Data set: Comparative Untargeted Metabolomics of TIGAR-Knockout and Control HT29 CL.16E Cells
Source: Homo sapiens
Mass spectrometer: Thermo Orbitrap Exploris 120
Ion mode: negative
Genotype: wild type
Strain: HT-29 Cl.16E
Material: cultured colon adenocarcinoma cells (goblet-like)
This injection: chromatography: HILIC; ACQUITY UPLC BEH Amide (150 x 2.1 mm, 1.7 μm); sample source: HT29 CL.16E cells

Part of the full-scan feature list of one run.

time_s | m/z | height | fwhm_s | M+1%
231 | 80.965 | 5.1e5 | 3 | -
232 | 329.006 | 1.0e6 | 4 | 10
232 | 112.040 | 1.2e6 | 2 | -
232 | 153.008 | 8.3e5 | 5 | -
232 | 377.066 | 7.4e5 | 6 | -
232 | 112.961 | 2.1e6 | 2 | -
232 | 540.084 | 1.6e6 | 3 | 26
232 | 182.968 | 7.7e5 | 3 | -
232 | 256.040 | 7.2e5 | 4 | -
233 | 332.036 | 2.4e6 | 28 | -
233 | 193.986 | 5.6e5 | 2 | -
233 | 258.547 | 5.3e5 | 3 | -
233 | 164.955 | 2.0e6 | 5 | -
233 | 352.045 | 5.8e6 | 9 | 12
233 | 110.025 | 1.1e6 | 9 | -
233 | 516.086 | 9.4e5 | 2 | 21
234 | 259.039 | 2.5e6 | 13 | -
234 | 329.093 | 2.2e6 | 2 | 12
234 | 95.980 | 8.8e5 | 37 | -
234 | 519.086 | 3.4e6 | 3 | 12
234 | 128.035 | 2.7e6 | 1 | -
234 | 187.098 | 1.7e6 | 1 | 10
234 | 215.067 | 1.8e6 | 2 | 8
234 | 115.004 | 6.0e5 | 2 | -
234 | 273.062 | 5.5e5 | 18 | -
234 | 72.993 | 1.2e6 | 5 | -
235 | 128.035 | 3.0e6 | 2 | 8
235 | 158.009 | 1.2e6 | 2 | -
235 | 316.061 | 5.9e5 | 2 | -
235 | 114.020 | 4.8e5 | 6 | -
235 | 112.961 | 2.2e6 | 1 | -
235 | 515.102 | 1.6e6 | 5 | -
235 | 98.025 | 8.1e5 | 2 | -
235 | 306.043 | 6.5e5 | 2 | -
236 | 116.035 | 6.4e5 | 3 | -
236 | 305.036 | 5.1e5 | 2 | -
236 | 135.945 | 1.3e6 | 1 | -
236 | 128.035 | 2.5e6 | 3 | -
236 | 157.051 | 6.5e5 | 29 | -
237 | 112.961 | 2.1e6 | 1 | -
237 | 327.027 | 6.3e5 | 8 | -
237 | 119.017 | 5.6e6 | 5 | -
237 | 306.040 | 2.8e6 | 2 | -
237 | 135.945 | 1.3e6 | 2 | -
237 | 245.043 | 1.2e6 | 2 | -
237 | 196.061 | 5.1e5 | 8 | -
238 | 288.038 | 5.1e5 | 13 | -
238 | 112.961 | 2.2e6 | 5 | -
238 | 160.007 | 4.9e5 | 12 | -
238 | 228.028 | 1.8e6 | 2 | -
238 | 305.035 | 5.1e5 | 2 | -
239 | 154.947 | 1.1e6 | 12 | -
239 | 158.009 | 6.3e5 | 1 | -
239 | 135.945 | 1.4e6 | 2 | -
239 | 112.052 | 1.2e6 | 2 | -
239 | 194.906 | 8.9e5 | 14 | -
239 | 289.061 | 6.5e5 | 3 | -
239 | 196.994 | 5.3e5 | 13 | -
239 | 89.024 | 1.4e6 | 21 | -
239 | 332.092 | 1.5e6 | 3 | -
240 | 164.072 | 4.6e6 | 1 | -
240 | 239.059 | 1.2e6 | 3 | -
240 | 267.074 | 1.1e6 | 2 | 11
240 | 180.078 | 6.9e5 | 3 | -
240 | 507.086 | 6.8e5 | 4 | -
240 | 200.030 | 2.9e6 | 10 | -
240 | 292.061 | 1.6e6 | 5 | -
240 | 116.929 | 1.0e6 | 15 | -
240 | 172.958 | 9.0e5 | 13 | -
241 | 183.077 | 9.7e5 | 12 | 15
241 | 124.007 | 9.2e5 | 1 | -
241 | 185.965 | 7.0e5 | 47 | -
241 | 74.025 | 5.7e5 | 6 | -
241 | 119.017 | 5.3e6 | 11 | -
241 | 147.045 | 1.5e6 | 2 | -
241 | 256.155 | 8.1e5 | 2 | -
241 | 98.025 | 5.0e5 | 3 | -
241 | 135.945 | 1.3e6 | 7 | -
241 | 149.046 | 9.7e5 | 2 | -
241 | 522.105 | 8.2e5 | 9 | -
241 | 131.035 | 7.1e5 | 2 | -
242 | 287.034 | 4.4e6 | 14 | -
242 | 126.003 | 3.5e6 | 1 | -
242 | 211.001 | 3.0e6 | 2 | -
242 | 164.955 | 2.0e6 | 3 | -
242 | 79.957 | 1.2e6 | 1 | -
242 | 260.047 | 9.7e5 | 4 | -
242 | 334.035 | 6.4e5 | 2 | -
242 | 414.075 | 6.2e5 | 7 | -
242 | 417.075 | 9.5e5 | 5 | -
242 | 165.019 | 9.8e5 | 9 | -
242 | 125.007 | 9.7e5 | 1 | -
242 | 271.004 | 4.9e6 | 7 | -
242 | 79.957 | 3.3e6 | 1 | -
243 | 273.073 | 8.3e5 | 8 | -
243 | 310.043 | 6.6e5 | 4 | -
243 | 251.018 | 1.3e6 | 4 | -
243 | 80.965 | 5.9e5 | 5 | -
243 | 521.033 | 1.6e6 | 6 | -
244 | 241.012 | 1.0e6 | 2 | -
244 | 771.063 | 1.0e6 | 5 | 22
244 | 286.978 | 7.5e5 | 7 | -
244 | 125.011 | 4.3e6 | 2 | -
244 | 125.007 | 1.9e6 | 4 | -
244 | 184.061 | 4.8e5 | 5 | -
244 | 874.095 | 5.6e6 | 4 | 29
244 | 244.083 | 3.8e6 | 9 | -
244 | 999.109 | 2.5e6 | 3 | 31
244 | 381.108 | 2.3e6 | 2 | 14
244 | 154.051 | 9.6e5 | 9 | -
244 | 396.018 | 8.4e5 | 5 | -
244 | 646.048 | 7.4e5 | 6 | -
244 | 79.957 | 3.9e6 | 2 | -
244 | 112.052 | 1.3e6 | 7 | -
244 | 98.025 | 5.3e5 | 6 | -
245 | 164.955 | 2.0e6 | 1 | -
245 | 896.077 | 7.7e5 | 5 | -
245 | 136.892 | 4.7e5 | 3 | -
245 | 183.967 | 1.8e6 | 19 | -
245 | 876.091 | 1.6e6 | 4 | 24
245 | 245.086 | 6.0e5 | 6 | -
245 | 209.057 | 5.9e5 | 29 | -
245 | 1021.092 | 4.9e5 | 5 | -
245 | 112.961 | 2.0e6 | 4 | -
245 | 126.012 | 1.1e6 | 2 | -
245 | 273.000 | 5.7e5 | 7 | -
246 | 164.955 | 1.9e6 | 2 | -
246 | 119.976 | 6.8e5 | 7 | -
246 | 460.142 | 5.7e5 | 8 | -
246 | 646.116 | 5.3e5 | 7 | 22
246 | 290.045 | 6.3e5 | 4 | -
247 | 434.097 | 9.1e5 | 4 | 21
247 | 125.004 | 9.0e5 | 3 | -
247 | 487.142 | 5.6e5 | 8 | 20
247 | 325.089 | 3.1e6 | 9 | 12
247 | 418.000 | 5.0e5 | 2 | -
247 | 100.004 | 5.2e5 | 7 | -
248 | 521.102 | 4.0e6 | 5 | -
248 | 262.093 | 3.5e6 | 8 | 10
248 | 212.068 | 1.5e6 | 4 | 10
248 | 112.961 | 1.9e6 | 3 | -
248 | 135.945 | 1.1e6 | 34 | -
248 | 163.025 | 8.3e5 | 5 | -
248 | 194.906 | 9.1e5 | 2 | -
248 | 116.929 | 8.4e5 | 2 | -
248 | 165.019 | 8.4e5 | 3 | -
249 | 195.051 | 1.3e6 | 7 | 8
249 | 196.994 | 4.8e5 | 4 | -
249 | 101.061 | 3.6e6 | 1 | -
249 | 143.046 | 1.7e6 | 1 | -
249 | 316.097 | 1.5e6 | 2 | 15
249 | 112.052 | 1.2e6 | 4 | -
249 | 146.046 | 9.2e5 | 3 | -
249 | 316.061 | 5.0e5 | 3 | -
250 | 213.017 | 4.7e6 | 4 | 6
250 | 231.028 | 1.4e6 | 4 | -
250 | 514.673 | 1.3e6 | 4 | 44
250 | 129.019 | 6.3e5 | 4 | -
250 | 164.955 | 2.2e6 | 3 | -
250 | 116.929 | 9.4e5 | 4 | -
251 | 296.074 | 1.6e6 | 3 | 9
251 | 240.018 | 1.5e6 | 2 | -
251 | 242.078 | 6.7e5 | 3 | -
251 | 380.131 | 6.0e5 | 2 | -
251 | 501.665 | 1.8e6 | 4 | 47
251 | 115.051 | 6.1e5 | 3 | -
251 | 360.087 | 1.1e6 | 3 | 11
251 | 479.128 | 2.3e6 | 2 | 15
251 | 321.040 | 2.3e6 | 6 | 12
251 | 252.063 | 1.4e6 | 3 | 12
251 | 500.657 | 5.6e5 | 4 | 59
251 | 260.071 | 5.6e5 | 3 | -
251 | 152.996 | 5.2e5 | 3 | -
252 | 290.045 | 1.9e6 | 2 | -
252 | 226.083 | 8.6e5 | 3 | -
252 | 392.039 | 6.9e5 | 2 | -
252 | 125.036 | 5.5e5 | 4 | -
252 | 303.029 | 2.3e6 | 5 | 13
252 | 376.081 | 2.1e6 | 6 | -
252 | 286.050 | 1.2e6 | 3 | -
252 | 270.073 | 8.4e5 | 3 | -
252 | 353.146 | 6.6e5 | 6 | 14
252 | 158.009 | 6.0e5 | 3 | -
252 | 324.051 | 5.3e5 | 2 | -
252 | 302.045 | 3.0e6 | 4 | 12
252 | 112.052 | 1.1e6 | 2 | -
252 | 79.957 | 8.7e5 | 4 | -
252 | 249.022 | 8.0e5 | 3 | -
253 | 271.004 | 3.1e6 | 4 | -
253 | 194.997 | 1.0e6 | 2 | -
253 | 499.051 | 5.7e5 | 2 | -
253 | 521.033 | 5.5e5 | 3 | -
253 | 286.978 | 5.1e5 | 4 | -
253 | 487.649 | 7.8e5 | 3 | 37
253 | 80.965 | 5.4e5 | 15 | -
254 | 241.012 | 6.1e5 | 4 | -
254 | 103.004 | 1.1e6 | 3 | -
254 | 408.114 | 5.0e5 | 3 | 26
254 | 332.992 | 6.7e5 | 2 | -
254 | 292.011 | 6.2e5 | 2 | -
